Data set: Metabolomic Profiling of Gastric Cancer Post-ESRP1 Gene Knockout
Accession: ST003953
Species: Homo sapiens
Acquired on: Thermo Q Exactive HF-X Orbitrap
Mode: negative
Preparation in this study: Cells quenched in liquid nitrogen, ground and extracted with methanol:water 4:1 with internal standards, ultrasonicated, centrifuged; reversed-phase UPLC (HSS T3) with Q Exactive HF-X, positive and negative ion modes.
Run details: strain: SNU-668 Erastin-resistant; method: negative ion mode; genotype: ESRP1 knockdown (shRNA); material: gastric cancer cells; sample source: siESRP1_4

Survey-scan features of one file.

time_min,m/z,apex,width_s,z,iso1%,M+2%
3.12,128.891,6.5e5,17,-,-,-
3.12,862.381,3.6e5,2,1,47,-
3.13,259.816,8.6e5,73,-,-,-
3.13,145.050,5.4e5,6,-,-,-
3.14,415.231,2.9e6,3,1,18,-
3.14,382.550,1.4e6,21,-,-,-
3.14,272.959,9.7e5,25,-,-,-
3.14,451.207,2.9e5,3,-,-,-
3.14,278.114,8.1e5,4,1,18,-
3.14,91.019,7.0e5,3,-,-,-
3.14,142.914,5.1e5,21,-,-,-
3.14,408.141,3.0e5,3,-,-,-
3.14,155.910,5.0e5,17,-,-,-
3.14,110.925,4.7e5,21,-,-,-
3.15,130.888,6.1e5,18,-,-,-
3.15,175.968,5.8e5,23,-,-,-
3.15,254.898,5.5e5,17,1,29,-
3.15,138.920,2.4e6,23,1,15,-
3.15,255.822,2.4e6,72,-,-,-
3.15,152.943,3.7e5,20,-,-,-
3.16,149.950,7.5e5,25,-,-,-
3.16,120.954,6.3e5,6,1,17,-
3.16,252.901,6.0e5,19,-,-,-
3.16,157.907,4.1e5,15,-,-,-
3.16,203.844,3.3e5,61,-,-,-
3.16,169.833,3.0e5,30,-,-,-
3.16,360.141,3.0e5,4,-,-,-
3.16,170.870,2.9e5,42,-,-,-
3.16,150.946,2.5e6,37,-,-,-
3.16,264.927,5.2e5,21,1,27,-
3.17,112.922,3.7e5,21,-,-,-
3.17,140.917,1.9e6,22,-,-,-
3.18,257.819,2.4e6,76,-,-,-
3.18,130.983,1.1e6,5,-,-,-
3.18,91.018,7.0e5,3,-,-,-
3.18,171.011,6.6e5,8,-,-,-
3.18,747.354,6.4e5,3,1,34,-
3.18,165.939,6.1e5,15,-,-,-
3.18,114.988,3.1e5,32,-,-,-
3.18,221.093,8.9e5,3,1,14,-
3.18,262.930,8.7e5,21,-,-,-
3.19,336.120,1.1e6,4,1,18,-
3.19,165.837,1.1e6,32,-,-,-
3.20,229.155,4.4e5,6,-,-,-
3.20,163.839,1.3e6,31,-,-,-
3.20,335.136,5.9e5,4,1,14,-
3.20,167.833,3.3e5,10,-,-,-
3.20,90.986,7.3e5,3,-,-,-
3.21,317.063,2.6e6,3,1,23,13
3.21,271.070,1.7e6,3,1,13,-
3.21,261.041,1.5e6,3,1,19,32
3.21,297.005,9.8e5,3,1,22,87
3.21,465.118,8.5e5,3,1,41,47
3.21,239.059,7.5e5,3,-,-,-
3.21,89.008,5.4e5,3,-,-,-
3.21,365.921,4.9e5,3,-,-,-
3.21,277.015,3.4e5,4,-,-,-
3.21,356.183,3.1e5,3,-,-,-
3.22,307.034,2.0e6,3,1,19,45
3.22,142.065,5.6e5,4,-,-,-
3.22,475.146,4.4e5,2,1,29,-
3.22,331.953,3.2e5,2,-,-,-
3.22,407.172,3.2e5,2,1,32,-
3.22,287.044,3.0e5,3,-,-,-
3.22,116.050,1.8e6,6,-,-,-
3.22,119.946,1.3e6,16,-,-,-
3.22,363.924,5.4e5,3,-,-,-
3.22,249.088,4.5e5,3,-,-,-
3.23,429.154,3.8e5,2,-,-,-
3.23,129.055,6.6e5,4,-,-,-
3.23,144.923,5.1e5,47,-,-,-
3.24,227.103,1.5e6,4,-,-,-
3.24,373.172,7.5e5,8,1,17,-
3.24,331.060,7.4e5,3,-,-,-
3.24,460.068,1.2e6,4,1,37,71
3.24,470.096,6.2e5,3,1,39,45
3.25,367.037,7.5e5,3,1,12,44
3.25,96.969,1.9e6,5,-,-,-
3.25,128.034,1.3e6,40,-,-,-
3.25,199.029,5.5e5,2,-,-,-
3.25,259.076,3.7e5,4,-,-,-
3.25,348.123,3.2e5,4,-,-,-
3.26,235.108,4.8e5,3,-,-,-
3.26,280.955,4.7e5,4,-,-,-
3.26,322.897,4.1e5,7,-,-,-
3.26,420.058,3.5e5,3,-,-,-
3.26,623.131,3.5e5,4,1,54,82
3.26,124.890,3.0e5,24,-,-,-
3.26,491.964,2.9e5,3,-,-,-
3.26,122.893,8.7e5,43,-,-,-
3.26,200.079,5.7e5,4,-,-,-
3.26,281.994,5.5e5,4,-,-,-
3.26,302.135,5.5e5,4,-,-,-
3.26,317.961,4.2e5,7,-,-,-
3.26,319.096,3.7e5,4,-,-,-
3.26,174.040,3.1e5,5,-,-,-
3.27,234.009,3.1e6,4,1,10,72
3.27,162.055,3.1e6,4,1,11,-
3.27,255.991,2.8e6,6,1,12,65
3.27,151.025,1.7e6,33,-,-,-
